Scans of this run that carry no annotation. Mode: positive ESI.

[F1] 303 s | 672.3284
[268.0983,1000]; [314.1384,397]; [269.1013,280]; [336.1205,167]; [644.0224,159]
[592.9454,150]; [184.1138,135]; [549.9926,135]; [241.9872,130]; [315.0995,128]

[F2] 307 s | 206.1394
[206.1359,1000]; [188.1148,360]

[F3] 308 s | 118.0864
[118.0867,1000]; [118.1246,109]; [118.1800,26]; [118.5297,24]; [118.3860,16]

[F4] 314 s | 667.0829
[622.0280,1000]; [267.9381,238]; [164.9342,232]; [342.1081,232]; [229.1064,203]
[600.0067,203]; [477.9997,167]; [331.9524,164]; [461.0563,154]; [551.0486,141]

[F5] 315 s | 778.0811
[694.0009,1000]; [561.9566,233]; [736.0385,233]; [737.0463,198]; [303.9255,179]
[242.7883,167]; [358.9316,157]; [582.9664,150]; [238.8422,141]; [157.1014,138]

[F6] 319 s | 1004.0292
[943.9884,1000]; [944.9976,387]; [856.8151,153]; [175.8937,150]; [931.5338,142]
[944.1575,139]; [198.1100,135]; [960.0089,132]; [965.7860,132]; [987.0107,128]

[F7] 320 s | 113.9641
[113.9635,1000]; [86.0611,359]

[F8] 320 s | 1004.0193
[943.9930,1000]; [945.0071,229]; [84.9109,162]; [314.8474,154]; [490.7535,136]
[148.0354,111]; [494.8346,111]; [802.8205,95]; [512.8834,93]; [918.9832,93]

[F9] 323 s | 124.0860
[124.0879,1000]; [82.9228,204]

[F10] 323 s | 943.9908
[943.9915,1000]; [258.1955,90]; [676.4485,84]; [438.1527,64]; [737.9705,63]
[927.1595,60]; [697.8421,58]; [645.0068,56]; [400.9835,55]; [812.2643,54]

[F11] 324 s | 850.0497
[807.9997,1000]; [850.0405,321]; [675.9913,195]; [808.9843,184]; [248.9187,158]
[543.9592,124]; [523.9523,109]; [577.2029,102]; [256.8172,101]; [451.9436,100]

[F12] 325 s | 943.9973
[943.9847,1000]; [578.0411,115]; [903.9348,83]; [211.1404,75]; [713.1392,74]
[226.1034,69]; [725.8582,69]; [472.6993,68]; [569.7374,67]; [770.7976,63]

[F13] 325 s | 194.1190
[194.1185,1000]; [95.0468,115]

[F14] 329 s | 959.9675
[959.9739,1000]; [958.0004,181]; [228.0950,175]; [187.0999,171]; [312.9286,152]
[921.2563,146]; [278.9810,144]; [292.2393,142]; [599.0823,137]; [916.3076,135]

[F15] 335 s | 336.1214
[336.1213,1000]; [140.0024,272]; [278.0707,211]; [275.0964,197]; [189.0725,170]
[232.0497,154]; [295.0317,147]; [225.0564,138]; [334.2003,116]; [256.8645,75]

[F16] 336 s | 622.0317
[622.0275,1000]; [540.0074,171]; [354.9504,68]; [455.9846,68]; [351.9494,63]
[227.9335,62]; [274.9418,62]; [308.9356,61]; [558.0165,58]; [353.9569,56]

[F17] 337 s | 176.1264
[176.1263,1000]; [158.1170,131]; [135.9304,42]

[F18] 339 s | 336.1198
[336.1206,1000]; [308.0853,154]; [186.1138,148]; [294.0007,148]; [296.2072,148]
[246.1955,142]; [206.8376,113]; [273.1406,91]; [141.8951,51]; [317.3171,47]

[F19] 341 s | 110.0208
[110.0211,1000]; [99.0100,423]; [82.9971,366]

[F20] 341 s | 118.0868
[118.0857,1000]; [108.0043,74]; [76.9260,16]

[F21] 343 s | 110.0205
[110.0210,1000]; [87.0036,592]; [99.0148,574]; [81.9390,248]; [96.9994,195]
[76.9990,114]

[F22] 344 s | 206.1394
[76.0732,1000]

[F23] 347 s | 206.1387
[206.1417,1000]; [102.0527,127]; [170.1166,100]; [182.9724,67]

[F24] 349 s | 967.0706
[922.0109,1000]; [923.0039,232]; [677.9624,113]; [702.8315,72]; [293.9193,61]
[566.9664,59]; [553.0286,52]; [924.0256,49]; [401.2160,48]; [883.8989,48]

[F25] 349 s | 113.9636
[114.0900,1000]; [113.9650,896]

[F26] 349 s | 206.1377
[206.1362,1000]; [191.1267,133]

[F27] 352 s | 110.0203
[98.5123,1000]; [85.4906,183]; [89.5066,163]; [97.9296,112]; [98.8909,66]
[90.3094,46]

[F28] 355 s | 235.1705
[235.1702,1000]; [179.1081,229]; [177.9736,209]; [159.0823,184]; [101.0586,154]
[151.9393,30]

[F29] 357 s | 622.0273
[622.0309,1000]; [540.0126,132]; [477.9825,131]; [393.9675,60]; [352.9445,59]
[227.9277,55]; [331.9529,54]; [287.9492,46]; [349.9588,45]; [277.8238,42]

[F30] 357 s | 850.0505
[808.0020,1000]; [850.0423,446]; [675.9835,177]; [543.9665,127]; [810.0129,101]
[809.0032,91]; [371.9289,88]; [655.9686,83]; [207.9554,81]; [227.9318,77]

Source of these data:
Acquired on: maXis
Preparation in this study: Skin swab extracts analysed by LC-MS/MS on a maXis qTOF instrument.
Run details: run type: pooled QC
Dataset: skin swabs
